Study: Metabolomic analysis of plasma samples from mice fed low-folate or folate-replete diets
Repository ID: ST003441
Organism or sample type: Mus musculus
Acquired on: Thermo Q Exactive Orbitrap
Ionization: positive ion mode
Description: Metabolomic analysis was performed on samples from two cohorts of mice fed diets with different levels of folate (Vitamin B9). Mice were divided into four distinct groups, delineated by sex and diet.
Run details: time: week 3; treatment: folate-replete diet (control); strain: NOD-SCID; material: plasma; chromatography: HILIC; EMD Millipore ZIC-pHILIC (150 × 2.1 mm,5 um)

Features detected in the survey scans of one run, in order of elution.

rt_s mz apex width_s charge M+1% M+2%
309 156.066 9.8e4 25 - - -
309 796.523 9.8e4 38 - - -
309 797.586 9.5e4 7 - - -
309 107.070 9.0e4 15 - - -
311 212.087 5.6e5 18 - - -
311 92.639 9.7e4 33 - - -
311 139.087 9.0e4 26 - - -
312 212.081 2.5e5 21 - - -
312 338.166 1.8e5 25 - - -
312 884.111 1.7e5 15 - - -
312 829.554 1.4e5 20 - - -
312 175.116 1.1e5 8 - - -
312 350.121 9.6e4 21 - - -
312 329.142 8.7e4 14 - - -
312 174.113 8.3e4 8 - - -
313 212.174 1.5e5 19 - - -
313 210.134 1.2e5 14 - - -
313 933.457 1.1e5 17 - - -
313 142.097 9.5e4 13 - - -
313 152.071 7.1e4 29 - - -
314 834.426 9.0e5 27 - - -
314 95.060 8.9e5 45 - - -
314 840.399 1.5e5 11 3 101 -
314 768.588 1.4e5 38 - - -
314 212.128 1.2e5 20 - - -
314 212.075 1.0e5 6 - - -
314 212.112 1.0e5 19 - - -
314 180.102 8.9e4 27 - - -
314 139.098 7.7e4 19 - - -
315 168.069 6.0e5 48 - - -
315 141.066 5.4e5 25 - - -
315 328.139 4.2e5 26 - - -
315 276.196 4.1e5 192 - - -
315 212.109 2.3e5 49 - - -
315 423.183 2.1e5 25 - - -
315 87.175 1.7e5 7 - - -
315 236.073 1.7e5 32 - - -
315 154.086 1.3e5 11 - - -
315 861.760 1.2e5 14 - - -
315 251.047 1.0e5 14 - - -
315 92.083 8.8e4 17 - - -
315 125.060 8.2e4 23 - - -
317 212.085 5.4e5 43 - - -
317 85.076 4.7e5 5 - - -
317 98.071 4.1e5 5 - - -
317 212.014 2.3e5 38 - - -
317 276.144 1.9e5 26 - - -
317 81.045 1.0e5 29 - - -
317 138.066 9.6e4 32 - - -
317 166.123 8.1e4 25 - - -
318 189.073 3.8e5 17 - - -
318 144.066 3.0e5 21 - - -
318 192.091 1.6e5 10 - - -
318 445.164 1.5e5 41 - - -
318 413.124 1.4e5 11 - - -
318 414.121 9.5e4 6 - - -
318 170.118 9.4e4 17 - - -
318 183.077 8.0e4 7 - - -
318 839.632 7.9e4 10 - - -
319 834.760 4.3e5 39 - - -
319 312.128 3.4e5 13 - - -
319 91.971 1.6e5 15 - - -
319 836.545 1.4e5 24 - - -
319 310.147 1.3e5 10 - - -
319 856.580 1.1e5 18 - - -
319 165.102 1.1e5 21 - - -
319 250.988 9.7e4 20 - - -
319 271.166 9.3e4 19 - - -
319 151.087 8.9e4 38 - - -
319 175.077 8.7e4 6 - - -
319 227.103 8.6e4 24 - - -
319 142.067 7.2e4 11 - - -
320 835.074 7.7e5 26 3 146 -
320 314.088 5.6e5 11 - - -
320 210.115 5.2e5 11 - - -
320 212.106 5.1e5 30 - - -
320 193.088 4.9e5 11 - - -
320 213.094 3.9e5 163 - - -
320 210.124 3.0e5 20 - - -
320 313.091 2.7e5 12 - - -
320 842.401 1.8e5 14 3 128 -
320 87.175 1.6e5 12 - - -
320 209.118 1.6e5 10 - - -
320 199.108 1.4e5 27 - - -
320 237.123 1.4e5 20 - - -
320 250.080 1.3e5 21 - - -
320 215.070 1.2e5 8 - - -
320 101.040 9.4e4 8 - - -
320 251.054 8.8e4 20 - - -
320 254.140 8.7e4 14 - - -
320 277.199 8.7e4 26 - - -
320 787.662 8.6e4 30 - - -
320 185.092 8.4e4 18 - - -
320 119.090 8.0e4 27 - - -
321 132.102 5.7e5 5 - - -
321 92.008 2.1e5 43 - - -
321 157.067 1.7e5 8 - - -
321 127.056 1.2e5 8 - - -
321 229.199 1.2e5 11 - - -
321 113.048 1.0e5 11 - - -
321 167.034 8.2e4 44 - - -
321 746.568 7.5e4 18 - - -
323 455.188 8.0e5 17 1 23 -
323 132.066 2.7e5 20 - - -
323 836.410 2.1e5 24 - - -
323 212.015 1.8e5 6 - - -
323 92.046 1.6e5 18 - - -
323 301.172 1.5e5 16 - - -
323 302.171 1.4e5 26 - - -
323 829.553 1.3e5 13 - - -
323 173.137 1.2e5 24 - - -
323 861.092 1.1e5 14 3 131 -
323 311.132 1.0e5 11 - - -
323 255.134 9.7e4 13 - - -
323 864.575 9.2e4 16 - - -
323 888.571 8.4e4 18 - - -
323 824.555 7.1e4 21 - - -
324 294.154 8.9e5 19 1 14 -
324 228.098 7.3e5 16 1 13 -
324 439.185 3.3e5 19 1 23 -
324 212.082 2.0e5 10 - - -
324 128.082 1.0e5 18 - - -
324 175.123 9.0e4 13 - - -
324 90.055 8.3e4 14 - - -
325 217.118 1.4e5 32 - - -
325 178.086 1.0e5 27 - - -
325 252.049 9.4e4 19 - - -
325 843.403 9.0e4 10 - - -
325 193.159 8.7e4 29 - - -
325 836.744 8.2e4 8 - - -
325 183.102 7.7e4 12 - - -
325 831.570 7.6e4 10 - - -
326 234.918 1.1e5 26 - - -
326 173.117 1.0e5 32 - - -
326 621.815 9.5e4 8 - - -
326 128.954 9.3e4 17 - - -
327 430.302 3.4e5 33 1 26 -
327 126.066 2.8e5 33 - - -
327 125.082 7.9e4 11 - - -
329 148.097 3.0e5 17 - - -
329 244.111 1.4e5 17 - - -
329 131.162 1.2e5 25 - - -
329 122.071 1.2e5 17 - - -
330 173.092 1.8e5 14 - - -
330 573.314 8.6e4 33 - - -
331 182.027 1.8e5 14 - - -
331 405.199 1.4e5 34 - - -
332 326.844 2.2e5 19 - - -
333 324.845 4.5e5 18 - - -
333 322.847 3.2e5 27 - - -
333 217.033 1.0e5 15 - - -
333 413.778 1.0e5 11 - - -
333 303.968 7.5e4 8 - - -
334 132.142 8.4e4 6 - - -
334 305.966 7.7e4 8 - - -
336 186.185 1.0e5 15 - - -
337 215.035 1.9e5 15 - - -
338 102.066 9.9e5 16 - - -
338 121.072 5.6e5 15 - - -
338 223.033 9.4e4 14 - - -
338 434.039 7.0e4 22 - - -
339 262.165 1.0e6 24 1 13 -
339 521.329 1.5e5 22 - - -
339 168.113 8.0e4 20 - - -
340 85.076 2.0e5 11 - - -
340 231.074 1.2e5 14 - - -
340 303.228 7.1e4 15 - - -
342 132.096 4.3e5 12 - - -
342 132.142 2.4e5 17 - - -
342 235.050 2.4e5 15 - - -
342 221.035 2.0e5 15 - - -
342 136.076 1.9e5 20 - - -
342 132.109 1.8e5 14 - - -
342 146.060 1.3e5 27 - - -
342 146.118 1.1e5 19 - - -
342 139.112 1.1e5 19 - - -
342 297.160 7.9e4 16 - - -
342 145.105 7.5e4 12 - - -
343 316.136 1.9e5 34 - - -
343 132.095 1.7e5 8 - - -
343 258.108 1.3e5 20 - - -
343 87.093 1.1e5 13 - - -
343 768.552 8.7e4 23 - - -
344 209.092 7.9e5 17 - - -
344 514.312 5.3e5 24 1 32 -
344 192.066 3.8e5 21 - - -
344 176.066 2.3e5 21 - - -
344 86.099 2.1e5 15 - - -
344 86.075 1.4e5 14 - - -
344 237.048 1.4e5 16 - - -
344 839.633 1.2e5 16 - - -
344 212.897 1.2e5 29 - - -
344 139.076 1.1e5 20 - - -
344 173.137 8.8e4 5 - - -
344 416.028 8.2e4 19 - - -
344 169.134 8.1e4 8 - - -
344 162.112 7.9e4 6 - - -
345 138.116 7.9e5 15 - - -
345 91.107 2.4e5 16 - - -
345 226.118 1.2e5 20 - - -
345 284.124 8.8e4 14 - - -
346 180.146 1.5e5 9 - - -
346 195.113 1.4e5 16 - - -
346 123.080 7.4e4 10 - - -
346 150.055 7.2e4 26 - - -
347 85.028 8.4e5 5 - - -
347 871.446 8.1e5 16 3 129 -
347 369.351 5.4e5 104 - - -
347 132.097 3.8e5 14 - - -
347 173.129 3.2e5 15 - - -
347 221.092 3.0e5 21 - - -
347 132.143 2.2e5 9 - - -
347 116.107 2.1e5 13 - - -
347 773.587 1.3e5 21 - - -
347 90.177 1.2e5 29 - - -
347 132.113 7.5e4 7 - - -
348 133.099 2.6e5 15 - - -
348 90.066 2.3e5 7 - - -
348 873.784 2.1e5 15 3 114 -
348 164.071 1.9e5 14 - - -
348 212.139 1.5e5 27 - - -
348 87.175 1.5e5 24 - - -
348 210.096 1.0e5 15 - - -
348 87.286 8.8e4 12 - - -
350 204.108 4.2e5 17 - - -
350 370.233 3.1e5 24 - - -
350 212.105 2.2e5 12 - - -
350 205.119 2.1e5 8 - - -
350 151.097 1.1e5 23 - - -
350 137.096 9.2e4 14 - - -
350 92.732 8.7e4 21 - - -
350 185.092 8.0e4 14 - - -
350 90.177 7.3e4 26 - - -
351 92.045 1.4e5 19 - - -
351 840.732 1.3e5 7 - - -
351 124.039 1.2e5 15 - - -
351 193.159 1.2e5 9 - - -
351 200.092 8.2e4 15 - - -
351 208.154 7.5e4 31 - - -
352 835.074 6.5e5 19 1 76 -
352 834.760 3.4e5 17 - - -
352 195.122 1.1e5 12 - - -
352 820.583 1.1e5 13 - - -
352 318.170 1.0e5 10 - - -
352 421.200 9.5e4 19 - - -
352 169.097 7.9e4 27 - - -
352 185.077 7.1e4 21 - - -
353 204.044 5.6e5 15 - - -
353 829.419 4.2e5 33 - - -
353 85.076 3.9e5 6 - - -
353 313.176 2.6e5 89 - - -
353 520.340 2.4e5 57 - - -
353 90.066 2.3e5 8 - - -
353 370.355 2.0e5 95 - - -
353 187.058 1.8e5 12 - - -
353 353.207 1.3e5 13 - - -
353 774.597 8.5e4 23 - - -
354 829.085 8.2e5 28 - - -
354 204.156 2.0e5 10 - - -
354 204.092 1.4e5 16 - - -
354 128.954 1.1e5 10 - - -
354 151.112 9.1e4 15 - - -
354 210.113 9.0e4 8 - - -
354 154.123 7.6e4 16 - - -
355 835.744 5.5e5 35 3 89 -
355 102.091 3.0e5 21 - - -
355 92.008 1.8e5 7 - - -
355 229.118 1.4e5 29 - - -
355 240.142 1.3e5 37 - - -
355 174.113 1.2e5 19 - - -
355 617.178 1.2e5 13 - - -
355 236.916 1.1e5 13 - - -
355 216.098 9.3e4 8 - - -
355 115.123 8.9e4 29 - - -
355 74.068 8.5e4 39 - - -
355 177.055 7.2e4 7 - - -
357 835.409 9.1e5 27 - - -
357 186.112 3.7e5 16 - - -
357 212.105 3.2e5 20 - - -
357 290.269 2.0e5 134 - - -
357 91.971 1.6e5 41 - - -
357 384.221 1.5e5 28 - - -
357 190.098 1.4e5 12 - - -
357 192.888 1.1e5 24 - - -
357 97.040 8.1e4 11 - - -
358 205.121 9.2e5 13 - - -
358 100.112 2.7e5 21 - - -
358 173.137 1.1e5 16 - - -
359 842.736 3.4e5 6 - - -
359 160.133 2.8e5 14 - - -
359 219.196 1.5e5 27 - - -
359 836.544 1.5e5 15 - - -
359 208.191 1.3e5 23 - - -
359 171.076 1.1e5 19 - - -
360 172.170 7.7e5 26 - - -
360 204.049 4.1e5 13 - - -
360 204.104 3.3e5 8 - - -
360 155.107 3.3e5 79 - - -
360 272.160 2.3e5 14 - - -
360 136.022 2.1e5 94 - - -
360 212.178 1.9e5 9 - - -
360 212.081 1.6e5 12 - - -
360 167.101 7.9e4 8 - - -
361 144.102 9.0e5 37 - - -
361 204.136 7.9e5 18 - - -
361 383.217 6.6e5 106 - - -
361 163.079 3.4e5 13 - - -
361 167.082 3.2e5 16 - - -
361 213.123 2.9e5 21 - - -
361 84.508 2.6e5 28 - - -
361 257.149 2.5e5 84 - - -
361 172.097 2.0e5 24 - - -
361 136.064 1.8e5 7 - - -
361 228.098 1.7e5 20 - - -
361 269.124 1.5e5 13 - - -
361 87.062 1.5e5 21 - - -
361 210.899 1.3e5 27 - - -
361 208.154 1.2e5 5 - - -
361 143.082 1.1e5 16 - - -
361 229.130 1.1e5 6 - - -
361 123.040 1.0e5 15 - - -
361 794.603 1.0e5 27 - - -
362 212.084 5.4e5 21 - - -
362 621.314 2.2e5 8 - - -
362 92.008 1.8e5 19 - - -
362 87.175 1.6e5 8 - - -
362 84.620 1.4e5 33 - - -
362 160.097 1.4e5 24 - - -
362 331.223 1.3e5 15 - - -
362 271.140 1.2e5 22 - - -
362 126.091 1.1e5 33 - - -
362 189.087 9.9e4 19 - - -
362 161.096 9.5e4 7 - - -
362 205.205 8.4e4 13 - - -
362 746.569 7.7e4 9 - - -
364 202.180 7.7e5 33 - - -
364 168.090 5.6e5 15 - - -
364 142.086 2.7e5 33 - - -
364 128.082 1.1e5 11 - - -
364 768.587 9.9e4 27 - - -
365 168.077 9.3e5 18 - - -
365 118.053 5.6e5 5 - - -
365 116.071 5.1e5 18 - - -
365 365.207 3.4e5 103 - - -
365 184.064 2.8e5 15 - - -
365 109.101 2.2e5 81 - - -
365 190.107 1.7e5 16 - - -
365 422.184 1.5e5 27 - - -
365 184.108 1.5e5 19 - - -
366 103.955 5.2e5 124 - - -
366 177.088 4.6e5 15 - - -
366 400.244 3.6e5 22 - - -
366 147.984 2.1e5 30 - - -
366 84.081 1.5e5 32 - - -
366 90.177 1.4e5 16 - - -
366 137.027 1.3e5 16 - - -
367 814.626 4.5e5 59 1 39 -
367 194.118 4.1e5 102 - - -
367 137.040 3.7e5 7 - - -
367 874.118 3.5e5 16 3 115 -
367 87.510 2.4e5 39 - - -
367 400.182 2.2e5 9 - - -
367 137.003 2.0e5 18 - - -
367 80.049 1.8e5 22 - - -
367 447.347 1.6e5 36 - - -
367 89.729 1.5e5 7 - - -
368 114.091 9.9e5 77 - - -
368 132.095 8.8e5 16 - - -
368 428.204 7.4e5 14 - - -
368 84.508 2.9e5 16 - - -
368 321.202 2.7e5 12 - - -
368 800.614 2.1e5 29 - - -
368 87.175 1.8e5 7 - - -
368 272.150 1.7e5 76 - - -
368 118.070 1.6e5 14 - - -
368 525.375 1.6e5 26 - - -
368 84.620 1.6e5 13 - - -
368 133.108 1.6e5 36 - - -
368 250.074 1.4e5 16 - - -
368 705.582 1.3e5 6 - - -
369 871.780 8.9e5 16 - - -
369 91.107 4.2e5 18 - - -
369 156.077 4.1e5 18 - - -
369 537.169 4.1e5 12 - - -
369 132.097 2.8e5 12 - - -
369 87.398 2.1e5 100 - - -
369 158.081 1.8e5 53 - - -
369 134.109 1.8e5 9 - - -
369 192.131 1.5e5 12 - - -
369 292.066 1.4e5 7 - - -
369 87.093 1.4e5 14 - - -
369 235.050 1.2e5 9 - - -
369 522.355 1.1e5 11 - - -
369 178.072 1.0e5 8 - - -
371 117.091 1.0e6 96 - - -
371 138.116 7.5e5 16 - - -
371 199.181 3.4e5 34 - - -
371 86.951 3.2e5 28 - - -
371 313.052 2.1e5 9 - - -
371 89.618 2.1e5 54 - - -
